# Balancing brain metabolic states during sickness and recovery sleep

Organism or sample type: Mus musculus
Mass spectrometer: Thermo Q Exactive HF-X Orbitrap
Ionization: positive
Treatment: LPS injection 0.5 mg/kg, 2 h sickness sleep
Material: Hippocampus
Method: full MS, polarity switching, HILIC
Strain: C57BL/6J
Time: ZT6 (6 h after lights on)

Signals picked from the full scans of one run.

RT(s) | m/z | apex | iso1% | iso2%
606 | 127.0389 | 4.6e5 | - | -
606 | 120.9661 | 4.1e5 | - | -
606 | 399.9036 | 3.6e5 | - | -
606 | 556.7929 | 3.5e5 | - | -
606 | 620.7995 | 3.3e5 | - | -
606 | 400.9693 | 3.1e5 | - | -
607 | 194.0845 | 4.8e6 | - | -
607 | 124.0869 | 2.9e6 | - | -
607 | 152.1281 | 1.8e6 | - | -
607 | 438.8417 | 8.5e5 | - | -
607 | 494.8468 | 5.2e5 | - | -
608 | 216.0865 | 1.3e6 | 9 | -
608 | 212.1198 | 5.5e5 | - | -
608 | 198.0755 | 3.2e5 | - | -
608 | 383.1154 | 3.1e5 | - | -
609 | 203.0525 | 2.3e6 | 5 | -
609 | 336.8936 | 2.0e6 | - | -
609 | 437.1330 | 1.6e6 | 14 | -
609 | 414.8835 | 4.2e5 | - | -
609 | 654.7697 | 4.1e5 | - | -
609 | 244.0789 | 3.4e5 | - | -
609 | 540.8331 | 3.4e5 | - | -
609 | 171.0052 | 3.3e5 | - | -
610 | 285.1205 | 9.6e5 | 11 | -
610 | 283.0185 | 8.3e5 | - | -
610 | 278.0632 | 5.6e5 | - | -
610 | 261.0366 | 5.5e5 | - | -
610 | 382.9589 | 4.6e5 | - | -
610 | 402.0554 | 3.5e5 | - | -
611 | 109.0284 | 1.8e6 | 7 | -
611 | 256.9274 | 9.5e5 | - | -
612 | 112.0505 | 3.4e6 | 4 | -
612 | 132.0767 | 3.2e6 | - | -
612 | 144.1019 | 2.1e6 | 6 | -
612 | 562.1541 | 1.2e6 | 24 | -
612 | 482.1972 | 4.3e5 | - | -
613 | 171.1127 | 3.8e6 | - | -
613 | 88.1120 | 1.3e6 | - | -
613 | 234.1527 | 1.1e6 | - | -
613 | 212.0984 | 1.1e6 | - | -
615 | 324.0587 | 6.1e6 | 8 | -
615 | 116.1069 | 5.3e5 | - | -
615 | 212.0709 | 4.5e5 | - | -
615 | 469.0491 | 3.7e5 | - | -
615 | 84.0808 | 3.4e5 | - | -
615 | 588.0858 | 2.9e5 | - | -
616 | 268.1023 | 1.2e6 | 11 | -
616 | 346.0405 | 9.2e5 | - | -
616 | 219.1338 | 5.1e5 | - | -
616 | 623.0309 | 4.5e5 | - | -
617 | 88.0215 | 4.2e5 | - | -
617 | 134.0270 | 4.0e5 | - | -
618 | 114.0662 | 4.8e6 | - | -
618 | 124.0869 | 2.8e6 | - | -
618 | 110.0712 | 1.8e6 | - | -
618 | 245.0562 | 3.8e5 | - | -
619 | 118.0862 | 6.3e6 | - | -
620 | 191.0661 | 1.4e6 | - | -
620 | 237.0156 | 4.4e5 | - | -
621 | 132.0767 | 4.8e6 | - | -
621 | 243.0262 | 1.1e6 | - | -
621 | 219.0052 | 6.6e5 | - | -
621 | 316.9038 | 5.2e5 | - | -
621 | 273.0366 | 3.1e5 | - | -
622 | 176.9615 | 1.3e6 | - | -
622 | 343.0396 | 3.3e5 | - | -
624 | 193.9977 | 2.7e6 | - | -
624 | 303.0471 | 2.0e6 | 8 | -
624 | 97.0283 | 1.1e6 | - | -
625 | 665.0383 | 5.2e5 | - | -
626 | 114.0662 | 4.8e6 | - | -
626 | 584.0881 | 3.7e6 | 18 | 4
626 | 122.0811 | 3.2e6 | - | -
626 | 124.0869 | 2.6e6 | - | -
626 | 589.0435 | 1.4e6 | 17 | -
626 | 580.9727 | 1.4e6 | 10 | -
626 | 426.9908 | 9.1e5 | - | -
626 | 502.9856 | 7.8e5 | - | -
626 | 809.0106 | 5.0e5 | - | -
627 | 147.0764 | 4.1e6 | - | -
627 | 132.1019 | 2.1e6 | - | -
627 | 212.1200 | 4.7e5 | - | -
627 | 172.0967 | 3.1e5 | - | -
629 | 291.1295 | 1.6e6 | 12 | -
629 | 405.1609 | 3.3e5 | - | -
630 | 212.0893 | 5.7e5 | - | -
632 | 422.0354 | 9.1e5 | - | -
632 | 529.9844 | 7.6e5 | - | -
632 | 346.1258 | 7.5e5 | - | -
632 | 529.9718 | 7.4e5 | 19 | -
632 | 522.0082 | 4.1e5 | - | -
632 | 683.9660 | 3.4e5 | - | -
633 | 171.1127 | 3.8e6 | - | -
633 | 128.1069 | 3.2e6 | - | -
633 | 427.0947 | 1.6e6 | 15 | -
633 | 871.0601 | 7.8e5 | 28 | -
633 | 768.0663 | 3.8e5 | - | -
633 | 302.0593 | 2.9e5 | - | -
634 | 727.1223 | 2.3e6 | 24 | -
634 | 386.0467 | 2.1e6 | 10 | -
634 | 540.0287 | 1.3e6 | 13 | -
634 | 442.0421 | 6.0e5 | - | -
634 | 365.0620 | 4.7e5 | - | -
634 | 234.0769 | 4.0e5 | - | -
634 | 91.0147 | 3.6e5 | - | -
635 | 136.0617 | 2.9e6 | - | -
635 | 538.0828 | 6.4e5 | - | -
635 | 212.0900 | 5.8e5 | - | -
635 | 562.0105 | 3.4e5 | - | -
636 | 124.0869 | 2.8e6 | - | -
636 | 125.0709 | 1.7e6 | - | -
636 | 120.1019 | 3.6e5 | - | -
637 | 147.0764 | 3.9e6 | - | -
637 | 132.0767 | 3.1e6 | - | -
637 | 262.0503 | 4.6e5 | - | -
637 | 212.0711 | 3.3e5 | - | -
638 | 243.0738 | 1.6e6 | - | -
638 | 624.0946 | 3.4e5 | - | -
641 | 242.6418 | 2.2e6 | 22 | -
641 | 225.0157 | 1.4e6 | - | -
641 | 744.0816 | 9.6e5 | 23 | -
641 | 207.0052 | 5.8e5 | - | -
641 | 372.5445 | 5.3e5 | - | -
641 | 260.0763 | 3.6e5 | - | -
641 | 320.1084 | 3.2e5 | - | -
641 | 299.0846 | 2.9e5 | - | -
642 | 283.0185 | 3.1e6 | 6 | -
642 | 127.0389 | 1.3e6 | - | -
642 | 298.9925 | 4.4e5 | - | -
643 | 278.0632 | 4.6e6 | 5 | -
643 | 521.0661 | 2.4e6 | 11 | -
643 | 339.0138 | 6.8e5 | - | -
643 | 205.1181 | 5.1e5 | - | -
643 | 543.0479 | 4.6e5 | - | -
643 | 478.9565 | 3.5e5 | - | -
643 | 109.0284 | 3.3e5 | - | -
644 | 212.0984 | 1.1e6 | - | -
644 | 458.9822 | 5.5e5 | - | -
644 | 375.1142 | 4.2e5 | - | -
644 | 205.0024 | 3.9e5 | - | -
645 | 327.0794 | 6.5e6 | - | -
645 | 437.0003 | 3.4e6 | - | -
645 | 408.1607 | 2.3e6 | - | -
645 | 263.0870 | 2.3e6 | - | -
645 | 343.0533 | 1.5e6 | - | -
645 | 212.1017 | 6.2e5 | - | -
645 | 404.0250 | 3.9e5 | - | -
645 | 254.9482 | 3.6e5 | - | -
645 | 636.9093 | 3.5e5 | - | -
646 | 84.0443 | 5.7e6 | - | -
646 | 135.1014 | 3.2e6 | - | -
646 | 287.0869 | 2.2e6 | - | -
646 | 102.0549 | 2.0e6 | - | -
646 | 552.8440 | 2.0e6 | - | -
646 | 710.0759 | 1.3e6 | - | -
646 | 709.9331 | 1.2e6 | - | -
646 | 374.9165 | 1.2e6 | - | -
646 | 657.0248 | 9.0e5 | - | -
646 | 241.0815 | 8.0e5 | - | -
646 | 76.2730 | 7.7e5 | - | -
646 | 394.8908 | 7.1e5 | - | -
646 | 550.8803 | 6.8e5 | - | -
646 | 76.2737 | 6.1e5 | - | -
646 | 612.9640 | 5.2e5 | - | -
646 | 269.0765 | 5.1e5 | - | -
646 | 245.0766 | 4.8e5 | - | -
646 | 212.0697 | 4.7e5 | - | -
646 | 136.0392 | 3.7e5 | - | -
646 | 280.1620 | 3.5e5 | - | -
646 | 709.6469 | 3.3e5 | - | -
647 | 98.9841 | 4.9e6 | - | -
647 | 621.4426 | 1.3e6 | - | -
647 | 158.0447 | 8.8e5 | - | -
648 | 709.7898 | 1.2e6 | - | -
648 | 95.9962 | 1.0e6 | - | -
648 | 107.0855 | 3.9e5 | - | -
648 | 305.1424 | 3.1e5 | - | -
650 | 621.1915 | 2.1e6 | - | -
650 | 176.9641 | 2.0e6 | - | -
650 | 621.8187 | 9.0e5 | - | -
650 | 314.9436 | 8.1e5 | - | -
650 | 187.0001 | 6.8e5 | - | -
650 | 224.0997 | 3.4e5 | - | -
651 | 374.9039 | 3.4e6 | 21 | 12
651 | 194.0191 | 2.9e6 | - | -
651 | 194.0028 | 2.7e6 | 18 | -
651 | 239.9668 | 2.3e6 | - | -
651 | 257.9772 | 2.3e6 | 16 | -
651 | 392.9145 | 1.9e6 | - | -
651 | 194.9946 | 1.3e6 | - | -
651 | 315.9413 | 1.1e6 | - | -
651 | 193.9898 | 1.0e6 | - | -
652 | 88.2322 | 5.4e6 | - | -
652 | 550.8678 | 4.8e6 | 18 | 7
652 | 195.0010 | 4.6e6 | - | -
652 | 415.9304 | 3.0e6 | - | -
652 | 726.8309 | 1.6e6 | - | -
652 | 710.3628 | 1.1e6 | - | -
652 | 393.9193 | 1.1e6 | - | -
652 | 132.2228 | 7.1e5 | - | -
652 | 177.6575 | 6.8e5 | - | -
652 | 123.0402 | 6.1e5 | - | -
652 | 176.2886 | 6.0e5 | - | -
652 | 132.2243 | 5.9e5 | - | -
652 | 721.8884 | 5.2e5 | - | -
652 | 140.9495 | 4.4e5 | - | -
652 | 338.3412 | 4.1e5 | - | -
652 | 78.3165 | 4.0e5 | - | -
652 | 417.9280 | 3.6e5 | - | -
652 | 78.3171 | 3.5e5 | - | -
652 | 241.9641 | 3.4e5 | - | -
652 | 80.9730 | 3.2e5 | - | -
653 | 88.2330 | 4.2e6 | - | -
653 | 95.9965 | 1.9e6 | - | -
653 | 710.2194 | 1.6e6 | - | -
653 | 409.8521 | 7.4e5 | - | -
653 | 710.5053 | 7.0e5 | - | -
653 | 585.8158 | 6.5e5 | - | -
653 | 902.7951 | 5.8e5 | - | -
653 | 734.9279 | 4.9e5 | - | -
653 | 354.8708 | 4.3e5 | - | -
653 | 584.8176 | 4.1e5 | - | -
654 | 352.9217 | 4.0e6 | - | -
654 | 176.9886 | 3.2e6 | - | -
654 | 176.9835 | 1.6e6 | - | -
654 | 352.9515 | 1.5e6 | - | -
654 | 176.9809 | 1.4e6 | - | -
654 | 176.9576 | 1.1e6 | - | -
654 | 238.0375 | 8.6e5 | - | -
654 | 97.0048 | 6.0e5 | - | -
654 | 352.9709 | 5.2e5 | - | -
654 | 119.0854 | 4.3e5 | - | -
654 | 410.9455 | 3.7e5 | - | -
654 | 414.8477 | 3.4e5 | - | -
654 | 528.7999 | 3.3e5 | - | -
654 | 408.8542 | 3.3e5 | - | -
654 | 273.9169 | 3.1e5 | - | -
654 | 371.9651 | 3.0e5 | - | -
654 | 238.9180 | 2.9e5 | - | -
655 | 194.0017 | 2.6e6 | - | -
655 | 194.9816 | 1.6e6 | - | -
655 | 352.8845 | 1.4e6 | - | -
655 | 728.8200 | 6.7e5 | - | -
655 | 882.8302 | 4.9e5 | - | -
655 | 291.0817 | 4.8e5 | - | -
655 | 735.2138 | 4.6e5 | - | -
655 | 572.8149 | 3.9e5 | - | -
655 | 450.8785 | 3.7e5 | - | -
655 | 351.0142 | 3.5e5 | - | -
655 | 194.7858 | 3.2e5 | - | -
655 | 305.2510 | 3.1e5 | - | -
655 | 90.0549 | 3.1e5 | - | -
656 | 176.9746 | 6.4e6 | 8 | -
656 | 552.8558 | 1.8e6 | - | -
656 | 352.9916 | 1.4e6 | - | -
656 | 140.0106 | 1.4e6 | - | -
656 | 621.4424 | 1.4e6 | - | -
656 | 545.9250 | 8.6e5 | - | -
656 | 621.6937 | 7.3e5 | - | -
656 | 277.1026 | 5.1e5 | - | -
656 | 78.9940 | 3.0e5 | - | -
656 | 153.0909 | 2.9e5 | - | -
657 | 376.8926 | 2.2e6 | - | -
657 | 613.1580 | 1.3e6 | 34 | -
657 | 416.9315 | 5.0e5 | - | -
657 | 136.1049 | 2.9e5 | - | -
658 | 176.9527 | 5.6e6 | - | -
658 | 193.9765 | 2.3e6 | - | -
658 | 194.0208 | 1.5e6 | - | -
658 | 709.7895 | 1.2e6 | - | -
658 | 308.0804 | 6.6e5 | - | -
658 | 165.1133 | 3.1e5 | - | -
660 | 659.6695 | 4.0e5 | - | -
661 | 118.0861 | 6.5e6 | - | -
661 | 194.0179 | 8.9e5 | - | -
661 | 735.3571 | 3.7e5 | - | -
661 | 193.1334 | 3.5e5 | - | -
662 | 176.9674 | 4.6e6 | - | -
662 | 193.9929 | 1.6e6 | - | -
662 | 159.0651 | 4.0e5 | - | -
663 | 176.9838 | 9.3e5 | - | -
663 | 709.6465 | 7.0e5 | 68 | -
664 | 104.0704 | 4.8e6 | - | -
664 | 176.9900 | 3.6e6 | - | -
664 | 352.9475 | 1.4e6 | - | -
664 | 263.0869 | 1.1e6 | - | -
664 | 710.5062 | 5.0e5 | - | -
664 | 594.8247 | 2.9e5 | - | -
665 | 260.1964 | 3.3e6 | 17 | -
665 | 126.1025 | 3.0e6 | 8 | -
665 | 621.5679 | 1.1e6 | - | -
665 | 109.0760 | 7.7e5 | - | -
665 | 660.0544 | 5.5e5 | - | -
665 | 171.1490 | 4.1e5 | - | -
665 | 827.9203 | 3.7e5 | - | -
666 | 176.9534 | 2.8e6 | - | -
666 | 621.3175 | 1.5e6 | - | -
666 | 90.0913 | 4.1e5 | - | -
666 | 245.0764 | 3.7e5 | - | -
666 | 309.0940 | 3.5e5 | - | -
666 | 714.3906 | 3.5e5 | - | -
667 | 104.0705 | 5.3e6 | - | -
667 | 104.1069 | 5.0e6 | - | -
667 | 249.0714 | 5.7e5 | - | -
667 | 172.0967 | 3.3e5 | - | -
667 | 176.2885 | 3.1e5 | - | -
668 | 130.0498 | 4.4e6 | - | -
668 | 659.8996 | 8.3e5 | - | -
668 | 212.0708 | 3.9e5 | - | -
668 | 120.0654 | 3.8e5 | - | -
668 | 110.0712 | 2.8e5 | - | -
670 | 114.0661 | 4.3e6 | - | -
670 | 176.9911 | 2.7e6 | - | -
670 | 714.8915 | 5.5e5 | - | -
670 | 213.0945 | 4.1e5 | - | -
671 | 621.0659 | 6.4e5 | - | -
671 | 259.9661 | 4.7e5 | - | -
671 | 828.4212 | 3.6e5 | - | -
671 | 248.0761 | 2.8e5 | - | -
672 | 205.1544 | 1.6e6 | - | -
672 | 709.7895 | 1.2e6 | - | -
672 | 714.8076 | 9.5e5 | - | -
673 | 188.1154 | 1.4e6 | 17 | -
673 | 714.6413 | 8.8e5 | - | -
673 | 276.1954 | 6.0e5 | - | -
673 | 779.4252 | 4.6e5 | - | -
673 | 779.5177 | 3.6e5 | - | -
673 | 375.2232 | 3.4e5 | - | -
673 | 176.2882 | 3.1e5 | - | -
674 | 659.8235 | 1.2e6 | - | -
674 | 193.9935 | 1.2e6 | - | -
675 | 105.1035 | 4.4e5 | - | -
676 | 212.0888 | 5.4e5 | - | -
677 | 176.9782 | 1.1e6 | - | -
677 | 251.0464 | 4.0e5 | - | -
679 | 444.0308 | 1.2e6 | - | -
679 | 105.1040 | 8.7e5 | - | -
680 | 178.9753 | 3.4e6 | - | -
680 | 104.1156 | 1.9e6 | - | -
680 | 659.7461 | 9.5e5 | - | -
680 | 104.1116 | 4.1e5 | - | -
680 | 827.9202 | 3.4e5 | - | -
680 | 517.4285 | 2.8e5 | - | -
681 | 714.7250 | 1.0e6 | - | -
681 | 95.9965 | 5.9e5 | - | -
682 | 235.9661 | 5.8e5 | - | -
682 | 148.0967 | 3.8e5 | - | -
682 | 828.0879 | 3.7e5 | - | -
683 | 210.0607 | 6.1e6 | - | -
683 | 135.1015 | 3.2e6 | - | -
683 | 621.6934 | 6.5e5 | - | -
683 | 176.9840 | 6.2e5 | - | -
683 | 659.9772 | 3.4e5 | - | -
684 | 176.9531 | 1.6e6 | - | -
684 | 714.5570 | 1.2e6 | - | -
684 | 212.0996 | 4.6e5 | - | -
684 | 354.9140 | 3.4e5 | - | -
684 | 122.0712 | 3.0e5 | - | -
685 | 132.1018 | 2.4e6 | - | -
685 | 76.0756 | 3.7e5 | - | -
686 | 129.0181 | 7.5e5 | - | -
686 | 139.0025 | 4.4e5 | - | -
686 | 193.0342 | 3.0e5 | - | -
687 | 193.9928 | 8.4e5 | - | -
687 | 147.0287 | 4.1e5 | - | -
689 | 659.6692 | 5.1e5 | - | -
690 | 104.0705 | 6.0e6 | - | -
690 | 265.1114 | 7.0e5 | - | -
690 | 195.9769 | 5.7e5 | - | -
690 | 779.5173 | 3.7e5 | - | -
691 | 406.1449 | 4.7e5 | - | -
692 | 130.0498 | 4.1e6 | 6 | -
692 | 98.9841 | 2.3e6 | - | -
692 | 614.7716 | 4.7e5 | - | -
693 | 322.9923 | 4.1e6 | 8 | -
693 | 341.0028 | 1.9e6 | 8 | -
694 | 118.0861 | 6.6e6 | - | -
694 | 104.0705 | 6.1e6 | - | -
694 | 516.9665 | 8.7e5 | - | -
694 | 352.9476 | 5.7e5 | - | -
694 | 224.0763 | 3.1e5 | - | -
696 | 333.9400 | 7.8e5 | - | -
696 | 492.8770 | 3.5e5 | - | -
698 | 114.0661 | 5.2e6 | - | -
698 | 74.0963 | 7.2e5 | - | -
698 | 316.9135 | 5.5e5 | - | -
698 | 212.0889 | 4.8e5 | - | -
698 | 306.0748 | 3.9e5 | - | -
699 | 212.1203 | 3.6e5 | - | -
700 | 175.1441 | 1.1e6 | - | -
701 | 104.0705 | 6.0e6 | - | -
702 | 135.1015 | 3.3e6 | - | -
702 | 176.9514 | 1.3e6 | - | -
702 | 352.9474 | 5.5e5 | - | -
703 | 130.0498 | 4.4e6 | - | -
703 | 424.1012 | 3.3e5 | - | -
705 | 176.9664 | 1.3e6 | - | -
705 | 178.1335 | 3.5e5 | - | -
706 | 176.9527 | 1.2e6 | - | -
706 | 456.8494 | 3.4e5 | - | -
